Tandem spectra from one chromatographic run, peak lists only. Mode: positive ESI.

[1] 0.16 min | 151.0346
Weak | 95.086 / 98.970 / 101.008 / 145.046
Medium | 122.941
Strong | 66.019 / 68.982 / 110.007

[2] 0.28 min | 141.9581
Medium | 56.944 / 96.959 / 100.931 / 123.031
Strong | 97.969

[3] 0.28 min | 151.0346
Weak | 65.057 / 110.047
Medium | 122.949
Strong | 66.018 / 68.981 / 110.008

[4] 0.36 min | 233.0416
Medium | 116.886
Strong | 40.960 / 88.014 / 136.982

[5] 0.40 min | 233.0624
Weak | 98.060 / 115.992 / 137.015 / 166.967 / 173.060 / 179.996 / 188.123 / 190.095
Medium | 40.961
Strong | 233.063

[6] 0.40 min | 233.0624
Weak | 136.050
Medium | 43.017 / 84.078 / 128.068 / 137.026 / 139.004 / 147.064 / 215.016 / 233.062
Strong | 40.961

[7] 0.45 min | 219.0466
Medium | 98.974 / 112.020 / 123.033 / 142.011 / 143.028 / 166.021 / 166.998 / 192.087 / 201.056
Strong | 219.048

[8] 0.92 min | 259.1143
Weak | 166.061 / 217.054 / 218.046 / 247.053
Medium | 91.052 / 203.115 / 217.936 / 231.067
Strong | 259.115

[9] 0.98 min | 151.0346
Weak | 52.939 / 64.996 / 66.939 / 92.010 / 92.041 / 120.042 / 123.048
Strong | 66.018 / 68.982 / 110.007

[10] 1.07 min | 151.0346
Weak | 43.017 / 66.899 / 73.028 / 112.955
Medium | 96.987
Strong | 66.019 / 68.981 / 110.008

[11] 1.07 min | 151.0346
Weak | 68.883 / 69.969 / 77.037
Medium | 110.010 / 111.009
Strong | 66.018 / 68.982

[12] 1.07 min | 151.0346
Medium | 65.972 / 78.985 / 132.903
Strong | 68.981

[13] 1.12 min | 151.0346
Weak | 70.016 / 111.009 / 122.950 / 147.009
Medium | 94.958 / 112.006 / 132.959
Strong | 66.018 / 68.981 / 110.008

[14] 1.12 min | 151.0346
Weak | 64.951 / 65.035 / 122.945
Medium | 110.007
Strong | 66.018 / 68.981

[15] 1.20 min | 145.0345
Weak | 43.017 / 69.033 / 103.955 / 104.124
Medium | 62.982 / 96.962 / 99.043 / 99.970 / 143.084
Strong | 104.008

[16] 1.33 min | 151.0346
Weak | 45.033 / 105.956 / 110.148
Medium | 86.996 / 91.055 / 109.063 / 122.948
Strong | 66.018 / 68.981 / 110.007

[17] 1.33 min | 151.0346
Weak | 67.935 / 110.010 / 121.066
Medium | 122.945
Strong | 66.018 / 68.982

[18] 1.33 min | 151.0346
Weak | 67.954 / 68.938 / 69.938
Medium | 40.987 / 56.966 / 58.064 / 67.934 / 68.964
Strong | 68.982

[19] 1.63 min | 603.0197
Weak | 275.048 / 328.972 / 329.029 / 439.027 / 486.474 / 586.011
Medium | 479.028 / 585.010
Strong | 571.070 / 603.019

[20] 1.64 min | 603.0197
Strong | 228.992 / 244.988 / 256.989 / 269.028 / 272.983 / 284.984 / 300.978 / 312.979 / 313.004 / 328.972

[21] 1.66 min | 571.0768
Weak | 220.064 / 269.030 / 527.082
Medium | 499.084 / 515.082 / 525.067 / 543.073 / 553.059 / 571.070
Strong | 297.035

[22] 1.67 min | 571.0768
Strong | 197.043 / 225.038 / 241.034 / 257.045 / 269.029 / 297.024 / 300.023 / 339.959 / 481.073 / 497.069

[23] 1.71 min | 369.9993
Medium | 275.055 / 284.982 / 297.017 / 328.999 / 334.052 / 352.049
Strong | 300.978 / 328.972 / 338.048 / 369.997

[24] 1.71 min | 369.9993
Strong | 124.989 / 228.991 / 240.991 / 241.038 / 256.986 / 272.983 / 297.022 / 300.978 / 300.997 / 328.972

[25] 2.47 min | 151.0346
Weak | 110.039 / 110.094 / 110.141 / 127.165
Medium | 109.963
Strong | 66.018 / 68.982 / 110.008

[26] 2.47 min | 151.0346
Weak | 71.016
Medium | 62.983 / 65.037 / 68.901
Strong | 64.926 / 68.935 / 68.982 / 77.037 / 92.057

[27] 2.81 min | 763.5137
Medium | 59.060 / 60.044
Strong | 101.070

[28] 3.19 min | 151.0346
Weak | 58.961 / 92.047 / 95.951 / 122.949
Strong | 66.018 / 68.981 / 110.008

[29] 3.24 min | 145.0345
Weak | 85.944 / 100.930 / 110.973 / 112.955
Medium | 62.981 / 103.955
Strong | 104.008

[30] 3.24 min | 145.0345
Weak | 73.028 / 90.933 / 103.955
Medium | 60.982 / 72.938
Strong | 62.929 / 62.981 / 104.008

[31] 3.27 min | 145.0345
Weak | 88.983 / 94.965 / 103.034 / 104.054 / 113.961 / 145.037
Medium | 62.981 / 96.961
Strong | 103.955 / 104.008

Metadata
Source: Penicillium atrosanguineum
Mass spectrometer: 6545 Q-TOF LC/MS
Sample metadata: strain: 34669; extract: methanol 1:1; medium: PDB Difco; time: 11 days; genotype: wild type
Project: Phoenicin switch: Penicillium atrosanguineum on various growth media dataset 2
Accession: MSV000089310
